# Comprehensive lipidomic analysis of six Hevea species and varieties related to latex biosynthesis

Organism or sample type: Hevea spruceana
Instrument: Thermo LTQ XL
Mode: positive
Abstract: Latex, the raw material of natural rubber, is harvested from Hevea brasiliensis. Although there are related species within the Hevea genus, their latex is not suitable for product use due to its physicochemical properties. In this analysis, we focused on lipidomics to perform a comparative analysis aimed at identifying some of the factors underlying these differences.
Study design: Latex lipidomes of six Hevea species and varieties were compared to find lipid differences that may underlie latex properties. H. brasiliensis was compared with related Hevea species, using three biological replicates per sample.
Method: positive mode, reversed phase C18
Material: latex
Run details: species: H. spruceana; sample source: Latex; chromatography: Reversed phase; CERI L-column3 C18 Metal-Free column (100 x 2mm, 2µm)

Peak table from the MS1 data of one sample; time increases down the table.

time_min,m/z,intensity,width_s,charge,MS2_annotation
10.31,397.2,2.2e4,16,1,
10.59,381.3,1.4e4,11,1,
10.79,1258.6,4.7e4,19,1,
11.21,453.3,1.0e4,12,1,
11.33,282.3,2.8e4,11,1,
11.41,355.1,1.1e4,66,-,
11.53,381.3,2.5e4,12,1,
11.58,723.6,1.9e4,16,1,
11.63,282.3,1.2e4,13,-,
11.86,468.4,3.0e4,13,1,
11.86,368.4,1.8e4,12,-,
12.52,355.1,1.0e4,57,-,
12.64,284.3,1.7e4,9,1,
12.82,715.2,1.4e4,72,-,C31H37F2N2O13S+
12.96,540.4,6.6e4,13,1,
12.96,340.3,3.7e4,13,-,
13.10,737.6,2.1e4,16,1,
13.10,489.3,1.9e4,15,-,
13.21,355.1,1.1e4,38,-,
13.25,715.2,1.6e4,162,-,C31H37F2N2O13S+
13.27,699.4,1.4e4,8,1,
13.45,751.6,1.3e4,14,1,
13.54,413.3,1.3e4,26,1,
13.57,823.6,1.1e4,14,1,
13.70,697.2,9.9e3,123,-,
13.73,739.5,1.2e4,12,1,
13.95,546.5,1.0e4,23,1,
14.35,1006.7,2.2e4,15,1,
14.42,640.5,2.5e4,15,1,
14.42,499.3,1.5e4,17,1,
14.42,1034.7,1.5e4,15,1,
14.42,397.4,1.4e4,13,-,
14.42,618.5,1.0e4,15,1,
14.83,962.7,9.5e4,15,1,
14.83,934.6,7.9e4,15,1,
14.83,955.6,2.2e4,12,-,
14.83,939.6,1.2e4,12,-,
14.90,599.4,4.3e4,15,1,
14.97,568.5,4.9e4,14,1,
14.97,368.4,2.3e4,14,-,
15.13,355.1,1.2e4,189,1,
15.24,765.6,1.3e4,18,1,
15.31,327.3,8.7e4,17,1,
15.31,493.3,1.8e4,20,1,
15.38,829.6,1.3e4,18,1,
15.55,871.5,1.1e4,13,1,
15.67,653.4,5.4e4,17,1,
15.67,698.5,1.2e4,13,-,
15.67,519.4,1.0e4,13,-,
15.77,610.6,1.9e4,19,1,
15.84,679.5,7.2e4,15,1,
15.84,724.5,2.2e4,12,1,
15.84,545.4,1.1e4,12,-,
15.91,599.5,9.6e3,12,1,
16.07,1226.8,1.4e4,14,1,
16.10,371.1,1.2e4,96,-,
16.20,715.2,1.5e4,238,-,C31H37F2N2O13S+
16.36,736.5,4.7e4,17,1,
16.36,534.5,1.3e4,15,1,
16.36,714.6,1.2e4,17,1,
16.36,751.6,9.6e3,30,1,
16.39,696.5,2.8e4,17,1,
16.39,1154.7,1.2e4,10,1,
16.39,810.6,1.0e4,26,1,
16.53,1138.8,2.6e4,13,1,
16.53,1167.8,1.2e4,13,-,
16.60,963.6,2.8e4,20,-,
16.60,958.6,1.8e4,17,1,
16.67,575.5,5.6e4,17,1,
16.67,857.5,3.2e4,12,1,
16.67,835.5,1.7e4,17,1,
16.67,852.6,1.5e4,17,-,
16.67,879.5,1.0e4,17,1,
16.73,355.3,6.7e4,17,1,
16.73,327.3,3.4e4,21,1,
16.73,521.4,3.1e4,17,1,
16.80,1208.8,1.1e4,17,1,
16.80,601.5,1.0e4,21,-,
16.87,599.5,2.5e4,33,1,
16.87,719.5,1.5e4,25,1,
16.94,638.6,4.5e4,17,1,
17.08,681.5,4.4e4,16,-,
17.08,427.3,2.9e4,21,-,
17.08,609.3,2.8e4,21,1,
17.08,497.4,2.1e4,17,1,
17.08,668.6,1.4e4,16,-,
17.29,1210.8,1.9e5,18,1,
17.29,1238.8,1.2e5,18,1,
17.29,1231.7,2.9e4,25,1,
17.29,1215.8,2.2e4,18,1,
17.42,939.6,1.7e4,18,1,
17.59,965.6,4.9e4,16,1,
17.59,960.7,3.2e4,16,1,
17.59,784.6,1.3e4,16,1,
17.59,577.5,1.1e4,16,-,
17.66,575.5,9.9e3,33,-,
17.73,562.5,3.2e4,20,1,
17.79,764.6,1.2e5,20,1,
17.79,724.6,7.7e4,20,1,
17.79,742.6,4.2e4,20,1,
17.79,601.5,3.9e4,28,1,
17.79,780.5,2.2e4,20,1,
17.79,721.5,1.9e4,20,1,
17.79,716.5,1.5e4,28,1,
17.79,580.5,1.1e4,20,-,
17.79,544.5,9.9e3,20,-,
17.93,586.4,4.8e4,16,-,
17.93,603.5,3.2e4,24,1,
17.93,885.5,2.2e4,20,1,
17.93,880.6,1.3e4,20,-,
17.93,863.6,1.2e4,20,-,
18.06,355.3,4.2e4,20,-,
18.06,383.3,1.6e4,16,-,
18.13,666.6,2.8e4,16,1,
18.13,549.4,1.0e4,16,-,
18.20,607.4,1.6e4,14,1,
18.30,941.6,1.3e4,14,-,
18.30,704.5,1.2e4,14,1,
18.44,1192.8,2.7e4,16,1,
18.44,1220.8,1.9e4,16,-,
18.57,1194.8,3.5e5,16,1,C73H108O12 [M+NH4]+
18.57,1222.8,2.0e5,16,-,
18.64,1221.8,2.0e4,29,-,
18.71,1224.9,2.4e5,16,1,
18.71,1215.7,1.4e5,16,1,
18.71,1197.8,1.3e5,16,1,
18.71,967.6,1.1e5,16,1,
18.71,1199.8,6.5e4,16,1,
18.71,962.7,5.8e4,20,1,
18.71,1208.8,2.0e4,16,1,
18.71,990.7,1.4e4,16,1,
18.71,983.6,1.2e4,24,1,
18.71,786.6,1.1e4,20,1,
18.91,603.5,3.4e4,41,1,
18.91,723.5,1.8e4,28,1,
18.91,718.5,1.8e4,28,1,
19.12,427.3,3.8e4,20,1,
19.12,792.6,2.6e4,16,1,
19.12,770.6,1.1e4,16,-,
19.12,729.4,9.8e3,16,-,
19.18,355.1,1.4e4,23,-,
19.25,629.5,1.3e4,15,-,
19.49,663.4,5.7e4,18,1,
19.49,647.5,2.6e4,15,-,
19.56,468.8,9.9e3,15,-,
19.63,969.6,5.3e4,16,-,
19.63,964.7,3.6e4,16,-,
19.69,663.6,6.4e4,11,1,
19.69,663.5,4.6e4,18,1,
19.69,337.3,2.6e4,22,-,
19.69,639.5,1.2e4,26,-,
19.75,663.5,1.4e7,14,1,
19.75,708.5,4.6e6,14,1,
19.75,1342.9,1.6e6,14,1,
19.75,607.4,9.9e5,14,1,
19.75,680.5,7.1e5,14,1,
19.75,685.4,6.3e5,18,1,
19.75,1371.0,5.5e5,14,1,
19.75,701.4,2.7e5,18,1,
19.75,1325.9,2.5e5,14,1,
19.75,1347.9,1.6e5,14,1,
19.75,551.3,1.5e5,10,1,
19.75,694.5,1.1e5,18,1,
19.75,723.5,6.4e4,14,1,
19.75,736.5,5.1e4,18,1,
19.75,664.5,4.9e4,18,-,
19.75,664.5,4.9e4,10,-,
19.75,1129.9,4.5e4,18,-,
19.75,664.5,4.2e4,14,-,
19.75,663.3,3.8e4,18,-,
19.75,664.4,3.7e4,14,-,
19.75,663.2,3.6e4,14,-,
19.75,663.3,3.5e4,10,-,
19.75,663.2,2.9e4,14,-,
19.75,663.7,2.8e4,14,-,
19.75,663.2,2.8e4,14,-,
19.75,495.3,2.5e4,14,-,
19.75,1106.7,2.5e4,18,-,
19.75,495.2,2.4e4,18,-,
19.75,663.1,2.2e4,14,-,
19.75,736.5,1.8e4,18,-,
19.75,663.1,1.7e4,18,-,
19.75,655.5,1.5e4,26,-,
19.75,1146.6,1.4e4,22,-,
19.75,299.0,1.1e4,42,-,
19.80,663.5,1.0e7,10,1,
19.80,708.5,3.5e6,14,1,
19.80,750.5,2.8e4,18,-,
19.80,663.2,2.1e4,22,-,
19.80,663.2,1.9e4,18,-,
19.86,663.5,5.6e6,11,1,
19.86,708.5,2.0e6,15,-,
19.92,664.5,1.4e6,16,-,
19.92,838.6,4.1e4,15,1,
19.92,816.7,3.1e4,15,1,
19.92,654.6,2.6e4,16,-,
19.92,725.5,9.6e3,20,-,
20.26,663.5,6.6e5,24,-,
20.26,429.1,1.2e4,24,-,
20.32,663.5,1.4e6,20,1,
